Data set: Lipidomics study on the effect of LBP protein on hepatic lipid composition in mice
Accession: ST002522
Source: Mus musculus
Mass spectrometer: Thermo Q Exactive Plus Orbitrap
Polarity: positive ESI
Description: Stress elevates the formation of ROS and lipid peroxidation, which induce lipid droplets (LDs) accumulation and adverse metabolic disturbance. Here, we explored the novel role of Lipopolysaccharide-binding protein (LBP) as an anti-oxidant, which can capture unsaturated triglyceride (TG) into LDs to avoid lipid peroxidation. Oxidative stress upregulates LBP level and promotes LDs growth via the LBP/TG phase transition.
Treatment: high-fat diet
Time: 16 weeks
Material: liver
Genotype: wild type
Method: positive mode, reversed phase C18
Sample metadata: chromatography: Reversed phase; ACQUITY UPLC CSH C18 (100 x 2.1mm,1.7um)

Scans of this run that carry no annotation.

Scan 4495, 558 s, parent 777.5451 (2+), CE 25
- above 50% of base peak: 478.3314 502.3316 777.5463
- 10-50%: 86.0974 575.5051 649.4252 737.4525 796.5193 820.5239 920.5120 1052.7601 1076.7654
- below 10%: 301.5455 419.2577 490.2968 521.3069 637.4271 664.2712

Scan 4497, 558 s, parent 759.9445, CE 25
- above 50% of base peak: 184.0741
- 10-50%: 185.0776
- below 10%: 86.0974 125.0004

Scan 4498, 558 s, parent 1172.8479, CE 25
- above 50% of base peak: 146.9825 597.4882 721.4813 780.5548
- 10-50%: 86.0974 575.5049 598.4919 623.5044 722.4860 747.4961 781.5574 806.5702
- below 10%: 184.0742 601.5236 621.4891 622.4958 624.5092 807.5711

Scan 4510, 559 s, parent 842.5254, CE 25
- above 50% of base peak: 659.5045
- 10-50%: 86.0973 146.9824 184.0742 478.3315 502.3309 575.5062 586.2842 637.5248 783.4958 796.5189
- below 10%: 102.1287 268.0269 513.2399 562.2839 599.5050 600.5153 737.4423

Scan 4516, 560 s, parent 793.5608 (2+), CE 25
- above 50% of base peak: 146.9824 597.4880 623.5041 721.4812 747.4968 780.5539 806.5703
- 10-50%: 86.0974 184.0743 575.5065 598.4916 601.5214 624.5075 722.4833 748.4998 781.5577 807.5735
- below 10%: 604.5414

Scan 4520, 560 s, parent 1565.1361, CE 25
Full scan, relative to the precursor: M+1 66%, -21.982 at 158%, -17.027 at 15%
- above 50% of base peak: 146.9824 597.4880 623.5042 780.5543 806.5704
- 10-50%: 86.0974 184.0741 198.0896 575.5052 598.4914 601.5228 624.5074 721.4810 722.4844 747.4965 748.5009 781.5571 807.5740

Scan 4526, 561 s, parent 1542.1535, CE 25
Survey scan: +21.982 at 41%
- above 50% of base peak: 184.0742
- 10-50%: 758.5730
- below 10%: 86.0974 125.0007 146.9825 198.0898 575.5043 597.4879 721.4818 780.5547 784.5959 1542.1436

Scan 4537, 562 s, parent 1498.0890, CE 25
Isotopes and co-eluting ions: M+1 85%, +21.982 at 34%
- above 50% of base peak: 184.0741
- 10-50%: 758.5727
- below 10%: 86.0972 125.0003

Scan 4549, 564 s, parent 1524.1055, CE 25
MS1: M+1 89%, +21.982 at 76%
- above 50% of base peak: 184.0742
- 10-50%: 784.4630
- below 10%: 86.0974 87.1628 125.0003 146.9825 185.0776 528.2494 599.5009 621.4879 758.5698 762.5068 780.5594 781.5587 782.5670 783.5735 784.6077 785.4915

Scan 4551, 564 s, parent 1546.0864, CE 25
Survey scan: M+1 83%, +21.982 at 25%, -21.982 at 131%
- above 50% of base peak: 184.0741 623.5037 806.5702
- 10-50%: 86.0974 146.9824 601.5212 747.4963 780.5537 784.4863
- below 10%: 185.0775 597.4885 621.4899 622.4920 721.4797 746.4851 781.5586 804.5579 805.5591

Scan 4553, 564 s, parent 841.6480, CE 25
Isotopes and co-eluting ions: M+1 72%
- above 50% of base peak: 102.1286 599.5070
- 10-50%: 184.0741 313.2744
- below 10%: 95.0867 109.1017 146.9822 203.1803 343.1949 359.1674 360.1699 412.9605 511.6160 539.5096 665.5106 726.0662 781.5440 782.5449

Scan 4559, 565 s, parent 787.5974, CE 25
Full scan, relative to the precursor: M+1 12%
- above 50% of base peak: 184.0742
- 10-50%: 185.0777 186.0787
- below 10%: 86.0973 87.1006 125.0006 187.0816 646.4883

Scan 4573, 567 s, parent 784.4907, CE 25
- above 50% of base peak: 184.0741
- below 10%: 86.0973 125.0004

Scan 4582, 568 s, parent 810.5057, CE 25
- above 50% of base peak: 184.0741
- 10-50%: 185.0775
- below 10%: 86.0974 125.0004 167.9803 186.0784 463.2238 528.2488

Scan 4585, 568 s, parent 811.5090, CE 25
- above 50% of base peak: 184.0742
- 10-50%: 185.0776
- below 10%: 86.0974 125.0005 167.9803 186.0786

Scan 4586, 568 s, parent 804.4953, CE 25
- above 50% of base peak: 475.2159 621.4882
- 10-50%: 86.0975 146.9825 179.9832 343.1960 457.2043 745.4807 761.4507
- below 10%: 136.9408 161.9721 184.0740 313.2739 479.1869 489.2369 500.2446 599.5041 663.4803

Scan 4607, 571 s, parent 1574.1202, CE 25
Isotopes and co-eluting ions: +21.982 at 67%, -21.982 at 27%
- above 50% of base peak: 184.0742
- 10-50%: 86.0974 146.9825 623.5044 624.5078 747.4965 748.5000 806.5709 807.5739 808.5866
- below 10%: 125.0004 185.0783 601.5225 602.5252 625.5132 749.5006 784.5934 810.5028

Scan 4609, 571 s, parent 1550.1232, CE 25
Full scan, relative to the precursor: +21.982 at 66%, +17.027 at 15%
- above 50% of base peak: 184.0742
- 10-50%: 784.5895
- below 10%: 86.0974 125.0006 185.0774 785.5938

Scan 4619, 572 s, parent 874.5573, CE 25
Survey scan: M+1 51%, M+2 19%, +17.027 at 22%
- above 50% of base peak: 623.5042 747.4968 806.5703
- 10-50%: 86.0974 146.9825 575.5058 601.5222
- below 10%: 81.0702 83.0521 95.0858 109.1016 478.3321 491.2549 528.3457 576.5078 577.5216 600.5084 603.5344

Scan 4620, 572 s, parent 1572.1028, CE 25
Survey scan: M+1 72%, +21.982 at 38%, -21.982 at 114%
- above 50% of base peak: 184.0742
- 10-50%: 185.0777 623.5038 747.4960 806.5701
- below 10%: 86.0974 125.0004 146.9824 186.0785 198.0897 528.3469 601.5226 624.5095 784.5890 785.5911 786.5950 787.5978 807.5698

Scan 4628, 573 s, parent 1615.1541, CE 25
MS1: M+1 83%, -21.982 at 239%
- above 50% of base peak: 146.9824 623.5042 647.5042 747.4971 771.4967 806.5706 830.5702
- 10-50%: 86.0974 184.0742 198.0898 601.5223 624.5064 625.5196 648.5078 748.4993 772.4999 807.5732 831.5729

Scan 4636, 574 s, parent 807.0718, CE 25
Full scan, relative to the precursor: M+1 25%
- above 50% of base peak: 146.9823 623.5032 747.4957
- 10-50%: 86.0973 184.0741 601.5213
- below 10%: 81.0708 83.0526 93.0708 95.0864 109.1020 155.8683 163.1490 239.2376 441.2392 478.3315 491.2550 624.5065

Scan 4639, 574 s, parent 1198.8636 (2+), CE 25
- above 50% of base peak: 623.5038 806.5705
- 10-50%: 86.0973 146.9825 601.5214 624.5069 747.4965 807.5735
- below 10%: 89.6154 184.0741 198.0888 301.5554 491.2559 602.5258 748.5002 798.6016 1590.1481 1591.1514

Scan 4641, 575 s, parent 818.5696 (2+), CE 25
- above 50% of base peak: 184.0743 635.5036
- 10-50%: 86.0974 102.1287 146.9824 575.5085 576.5106 623.5031 647.5049 747.4979 759.4959 760.4918 771.4977 806.5717 818.5740 830.5737
- below 10%: 301.5528 761.4899

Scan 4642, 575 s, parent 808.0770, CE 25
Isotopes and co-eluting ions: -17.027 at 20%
- above 50% of base peak: 146.9824 624.5067 748.4996
- 10-50%: 86.0974 184.0742 602.5252 623.5038
- below 10%: 81.0709 87.1006 93.0707 95.0865 147.9858 185.0777 491.2555 492.2590 601.5216 625.5087 747.4965

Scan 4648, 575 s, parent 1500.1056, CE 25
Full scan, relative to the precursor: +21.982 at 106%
- above 50% of base peak: 184.0742
- 10-50%: 784.5897
- below 10%: 86.0974 125.0008 146.9823 185.0779 760.4936 761.4974 785.5934

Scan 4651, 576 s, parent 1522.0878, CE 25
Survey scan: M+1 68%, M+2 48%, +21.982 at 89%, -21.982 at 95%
- above 50% of base peak: 623.5037 806.5709
- 10-50%: 86.0974 146.9824 184.0743 601.5201 747.4958
- below 10%: 89.6162 89.6223 491.2548 621.4771 624.5012 746.4885 760.4871 761.4814 804.5522 805.5540 807.5726

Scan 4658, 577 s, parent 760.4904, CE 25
- above 50% of base peak: 184.0742 760.4854
- 10-50%: 185.0777
- below 10%: 86.0974 125.0006 167.9805 185.9913 186.0785 190.1127 301.2123 325.2126 415.2247 439.2242 461.2033 480.2486 482.2643 504.2476 717.4458

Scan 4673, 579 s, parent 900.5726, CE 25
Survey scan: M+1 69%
- above 50% of base peak: 649.5200 773.5126 832.5862
- 10-50%: 86.0975 146.9825 627.5383
- below 10%: 81.0707 85.9439 104.1080 208.1393 441.2437 491.2564 504.3447 528.3464 575.1367 721.4830 773.6744 786.5151

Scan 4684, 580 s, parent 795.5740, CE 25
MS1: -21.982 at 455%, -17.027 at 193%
- above 50% of base peak: 146.9825 612.5074 736.5003 795.5751
- 10-50%: 86.0975 184.0747 590.5251 611.5026
- below 10%: 95.0865 109.1023 147.9861 334.1635 475.2198 490.1935 504.3503 589.5259 735.4977 736.6506

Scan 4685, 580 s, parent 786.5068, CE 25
- above 50% of base peak: 184.0742
- 10-50%: 185.0776 786.4964
- below 10%: 86.0974 125.0006 167.9804 186.0785 439.2241 504.2487 743.4593

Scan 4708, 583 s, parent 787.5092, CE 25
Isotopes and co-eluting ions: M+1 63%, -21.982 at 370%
- above 50% of base peak: 184.0741 787.5054
- 10-50%: 185.0776 186.0787
- below 10%: 86.0972 125.0004 167.9804 185.9906 327.2275 439.2216 440.2271 441.2414 442.2444 504.2460 505.2533 507.2657 646.4875 744.4698

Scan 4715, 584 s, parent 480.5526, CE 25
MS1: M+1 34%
- above 50% of base peak: 480.5522
- below 10%: 120.1329 120.1432 339.2889

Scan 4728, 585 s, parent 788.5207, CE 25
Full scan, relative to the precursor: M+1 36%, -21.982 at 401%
- above 50% of base peak: 647.5040 788.5165
- 10-50%: 120.9669 164.0090 184.0745 603.5375 625.5241 745.4794
- below 10%: 81.0709 97.1022 185.0777 186.0795 229.7909 339.2916 341.3073 461.2054 665.5207 729.4944

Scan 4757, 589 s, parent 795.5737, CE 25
- above 50% of base peak: 184.0740
- 10-50%: 185.0774
- below 10%: 86.0973 125.0005 146.9823 590.5234 611.5046 612.5069 736.5004

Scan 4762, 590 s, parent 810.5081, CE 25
- above 50% of base peak: 184.0741
- below 10%: 86.0974 125.0004 162.9564 167.9803 375.2278 489.2389 554.2645 751.4710

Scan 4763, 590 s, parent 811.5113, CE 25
- above 50% of base peak: 184.0740
- below 10%: 86.0973 125.0005 167.9802 185.0774 752.4755

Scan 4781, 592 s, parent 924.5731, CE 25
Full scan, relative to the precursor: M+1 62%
- above 50% of base peak: 673.5188 797.5116 856.5850
- 10-50%: 86.0973 146.9822 651.5369
- below 10%: 469.2701 506.3613 513.2385 550.3295

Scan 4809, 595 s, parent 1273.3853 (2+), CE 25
- above 50% of base peak: 673.5200 797.5126 856.5862
- 10-50%: 86.0974 146.9825 674.5239 798.5162 857.5898
- below 10%: 88.6092 95.1727 184.0734 198.0902 301.5398 651.5388 652.5420 848.6226 1690.1672 1691.1805

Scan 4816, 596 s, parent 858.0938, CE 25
- above 50% of base peak: 674.5222
- 10-50%: 86.0973 146.9824 652.5413 673.5200 798.5151
- below 10%: 87.1006 147.9858 469.2704 513.2396 514.2437 651.5381 675.5234 797.5126

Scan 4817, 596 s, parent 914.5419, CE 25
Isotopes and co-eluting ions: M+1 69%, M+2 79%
- above 50% of base peak: 673.5198 797.5121 856.5860
- 10-50%: 86.0974 146.9824 651.5399 768.4948
- below 10%: 184.0738 283.0205 285.0251 506.3644 513.2390 674.5197 797.6839 798.5104 856.3961 864.5422 914.5517

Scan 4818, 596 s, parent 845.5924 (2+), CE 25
- above 50% of base peak: 184.0739
- 10-50%: 86.0975 146.9823 506.3607 550.3290 649.5162 650.5201 662.5187 673.5205 674.5240 797.5130 798.5116 832.5756 833.5817 834.5992 845.5851 856.5775 857.5887

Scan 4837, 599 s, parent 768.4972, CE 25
- above 50% of base peak: 627.5372
- 10-50%: 768.4908
- below 10%: 81.0708 83.0865 93.0708 95.0865 97.1021 107.0863 109.1020 121.1021 135.1175 149.1332 163.1488 167.9806 184.0742 265.2537 332.2961 725.4478

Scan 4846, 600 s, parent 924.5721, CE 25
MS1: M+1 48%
- above 50% of base peak: 673.5202 797.5131 856.5872
- 10-50%: 86.0974 146.9825 651.5387
- below 10%: 259.1073 355.0731 469.2721 488.1843 500.5591 506.3730 513.2390 550.3329 673.6332 794.5005 798.5043 856.3961

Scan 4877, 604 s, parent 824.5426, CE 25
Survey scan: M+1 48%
- above 50% of base peak: 756.5542
- 10-50%: 86.0974 146.9824 551.5054 573.4875 697.4810
- below 10%: 84.0590 184.0743 189.1291 441.2387 478.3322

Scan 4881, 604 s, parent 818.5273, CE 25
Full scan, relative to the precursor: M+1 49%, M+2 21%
- above 50% of base peak: 478.3310 772.5197 818.5237
- 10-50%: 86.0973 184.0740 551.5064 562.2856 713.4459
- below 10%: 146.9822 268.0265 286.0377 419.2581 478.2529 503.2112 573.4870 677.5537 756.5526 758.5580

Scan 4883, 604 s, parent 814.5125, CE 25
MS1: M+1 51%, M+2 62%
- above 50% of base peak: 756.5547
- 10-50%: 86.0975 146.9825 184.0747 551.5060 573.4875 629.5526 697.4812
- below 10%: 164.0094 185.0786 186.0788 339.2911 341.3057 478.3282 603.5344 673.5211 757.5540 814.5234

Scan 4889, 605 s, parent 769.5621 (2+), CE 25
- above 50% of base peak: 146.9824 599.5040 628.5411 697.4802 723.4964 756.5546 782.5704
- 10-50%: 86.0973 162.9565 184.0741 551.5076 573.4879 577.5225 710.4919 769.5731
- below 10%: 301.5531 478.3306 627.5376

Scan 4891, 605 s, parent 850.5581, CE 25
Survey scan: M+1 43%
- above 50% of base peak: 599.5037 782.5699
- 10-50%: 86.0974 146.9824 577.5217 723.4967
- below 10%: 86.9496 184.0746 441.2368 467.2538 478.3272 504.3435 551.5052 573.4885 697.4786 756.5556

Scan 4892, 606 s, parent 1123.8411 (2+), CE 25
- above 50% of base peak: 756.5544
- 10-50%: 86.0974 146.9824 551.5054 573.4874 697.4811 757.5581
- below 10%: 84.0593 570.5225 574.4920 694.5132 698.4850 754.5925 758.5620 782.5637 783.5701 1490.1165 1491.0991

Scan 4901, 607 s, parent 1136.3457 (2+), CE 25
- above 50% of base peak: 146.9824 756.5543 782.5701
- 10-50%: 86.0974 551.5074 573.4875 599.5038 697.4808 723.4971 757.5571 783.5716
- below 10%: 574.4913 577.5192 694.5177 695.5242 698.4846 753.5907 754.5911

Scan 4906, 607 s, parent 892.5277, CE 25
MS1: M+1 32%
- above 50% of base peak: 146.9824 756.5538
- 10-50%: 86.0972 184.0739 264.2696 265.2725 288.0365 549.5469 551.5057 573.4847 577.5191 599.5017 697.4786 723.4908 782.5710 892.5362
- below 10%: 314.0362 600.5096

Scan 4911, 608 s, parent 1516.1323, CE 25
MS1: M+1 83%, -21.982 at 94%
- above 50% of base peak: 146.9825 756.5552 782.5700
- 10-50%: 86.0974 184.0741 570.5241 571.5277 573.4867 577.5214 599.5040 694.5173 695.5227 697.4813 723.4968 753.5925 754.5955 783.5743 1516.1348

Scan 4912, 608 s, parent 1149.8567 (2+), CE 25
- above 50% of base peak: 782.5703
- 10-50%: 86.0974 146.9824 573.4872 577.5222 599.5037 697.4812 723.4965 724.5012 756.5540 783.5738
- below 10%: 600.5068 694.5191 695.5222 754.5964 757.5570 784.5783 1516.1331

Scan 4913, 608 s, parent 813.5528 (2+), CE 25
- above 50% of base peak: 184.0741 782.5704 844.5402
- 10-50%: 86.0971 146.9824 185.0772 186.0789 341.3050 342.3112 478.3318 504.3464 577.5224 588.3019 599.5038 628.5415 723.4949 798.5337
- below 10%: 301.5380

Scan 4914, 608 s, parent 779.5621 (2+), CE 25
- above 50% of base peak: 478.3314 504.3470 779.5624
- 10-50%: 86.0975 577.5223 638.4342 651.4408 739.4600 798.5353 922.5297 1054.7773 1080.7963
- below 10%: 363.1843 445.2734 491.3062 523.3196 666.2789 824.5502

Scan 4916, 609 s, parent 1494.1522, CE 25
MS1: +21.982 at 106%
- above 50% of base peak: 184.0741
- below 10%: 86.0974 104.1079 125.0005 185.0776 198.0899 734.5724 760.5883 761.5904 1494.1558

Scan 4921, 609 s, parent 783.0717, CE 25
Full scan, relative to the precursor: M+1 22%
- above 50% of base peak: 146.9823 599.5029 723.4958
- 10-50%: 86.0973 184.0741 577.5209
- below 10%: 81.0708 83.0865 86.9495 95.0864 97.1020 109.1020 239.2377 265.2536 441.2391 467.2556 600.5066 724.4988

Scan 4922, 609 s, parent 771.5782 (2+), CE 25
- above 50% of base peak: 184.0742
- 10-50%: 146.9823 504.3462 577.5234 599.5039 723.4985 760.5845 782.5685
- below 10%: 86.0971 86.9501 98.2519 125.0003 301.5451 478.3328 628.5402 795.1093 884.4491 1038.7913

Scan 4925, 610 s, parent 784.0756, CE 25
- above 50% of base peak: 146.9823 600.5064 724.4994
- 10-50%: 86.0973 184.0742 578.5245 599.5037
- below 10%: 87.0611 87.1006 95.0864 147.9857 185.0777 467.2551 468.2584 577.5220 601.5092 723.4968 782.5728

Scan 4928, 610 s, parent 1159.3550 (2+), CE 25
- above 50% of base peak: 1159.3524
- 10-50%: 86.0975 478.3304 504.3469 577.5211 651.4410 779.5615
- below 10%: 104.1079 128.8129 184.0744 198.0901 523.3225 638.4354 798.5365 922.5281 1031.2427 1054.7744 1080.7942

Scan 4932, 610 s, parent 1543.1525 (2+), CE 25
- above 50% of base peak: 782.5692
- 10-50%: 86.0973 146.9824 599.5031 723.4960 783.5728
- below 10%: 80.3861 86.9495 184.0741 195.6324 198.0898 467.2549 577.5214 578.5250 600.5066 724.4998 774.6042 1543.1479

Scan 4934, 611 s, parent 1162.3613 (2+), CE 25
- above 50% of base peak: 782.5696
- 10-50%: 86.0974 146.9824 577.5214 599.5034 723.4965 783.5735
- below 10%: 80.3860 86.9494 198.0898 467.2557 578.5248 600.5071 724.5001 774.6049 1162.3606 1542.1483 1543.1473

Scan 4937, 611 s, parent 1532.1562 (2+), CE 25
- above 50% of base peak: 184.0742 504.3468 782.5676
- 10-50%: 86.0974 198.0898 478.3314 505.3500 577.5216 599.5040 723.4960 760.5885 774.6035 783.5705 1023.7437 1151.3726 1151.8625 1152.3490 1532.1504

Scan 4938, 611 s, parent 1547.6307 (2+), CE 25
- above 50% of base peak: 184.0742
- 10-50%: 198.0899 504.3468 760.5883 1167.3425 1167.8296 1547.6246
- below 10%: 86.0974 104.1079 185.0775 478.3315 577.5214 761.5917 774.6037 782.5704 786.6030 787.6093 814.5095

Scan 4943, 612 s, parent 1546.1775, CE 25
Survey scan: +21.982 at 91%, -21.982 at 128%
- above 50% of base peak: 184.0742
- 10-50%: 146.9825 783.5737 784.5769 786.6025
- below 10%: 86.0974 198.0898 599.5049 600.5071 601.5107 723.4965 724.5009 725.5035 726.5051 760.5883 782.5708 785.5806 1546.1755

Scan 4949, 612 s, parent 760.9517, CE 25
- above 50% of base peak: 184.0741
- below 10%: 86.0974 125.0006

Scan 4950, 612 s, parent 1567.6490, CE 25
- above 50% of base peak: 599.5038 782.5701
- 10-50%: 86.0974 146.9824 184.0742 198.0899 577.5211 649.5193 723.4969 773.5123 783.5746 832.5865
- below 10%: 504.3471 600.5090 650.5243 724.4999 833.5866 1542.1458

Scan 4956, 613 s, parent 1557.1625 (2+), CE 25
- above 50% of base peak: 184.0742
- 10-50%: 86.0973 185.0774 198.0898 478.3318 504.3470 760.5875 761.5914 762.5948 782.5676 1176.3790 1176.8735 1557.1421
- below 10%: 526.3317 599.5043 723.4953 763.5981 783.5737

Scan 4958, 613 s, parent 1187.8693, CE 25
- above 50% of base peak: 146.9825 599.5040 649.5193 723.4970 782.5699
- 10-50%: 86.0974 577.5218 650.5206 773.5128 783.5731 832.5858 833.5922
- below 10%: 184.0740 198.0900 600.5074 627.5389 724.4998 774.5054

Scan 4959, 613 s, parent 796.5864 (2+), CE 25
- above 50% of base peak: 184.0741
- 10-50%: 649.5200 655.5521 782.5685 832.5833
- below 10%: 86.0974 146.9824 185.0773 478.3287 504.3465 526.3313 599.5042 653.5460 654.5454 723.4973 760.5881 773.5109 810.6024

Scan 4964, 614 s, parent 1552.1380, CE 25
- above 50% of base peak: 184.0740
- 10-50%: 760.5876
- below 10%: 86.0973 125.0004

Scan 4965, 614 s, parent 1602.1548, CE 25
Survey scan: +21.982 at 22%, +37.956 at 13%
- above 50% of base peak: 184.0739
- 10-50%: 810.6030
- below 10%: 86.0973 125.0004 185.0771 811.6064

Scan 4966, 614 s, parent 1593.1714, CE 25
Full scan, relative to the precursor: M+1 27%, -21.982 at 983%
- above 50% of base peak: 146.9823 599.5034 649.5190 782.5695 832.5855
- 10-50%: 86.0973 184.0741 198.0896 577.5211 600.5066 650.5228 723.4963 724.4989 773.5120 774.5042 783.5729 833.5889
- below 10%: 1593.1654
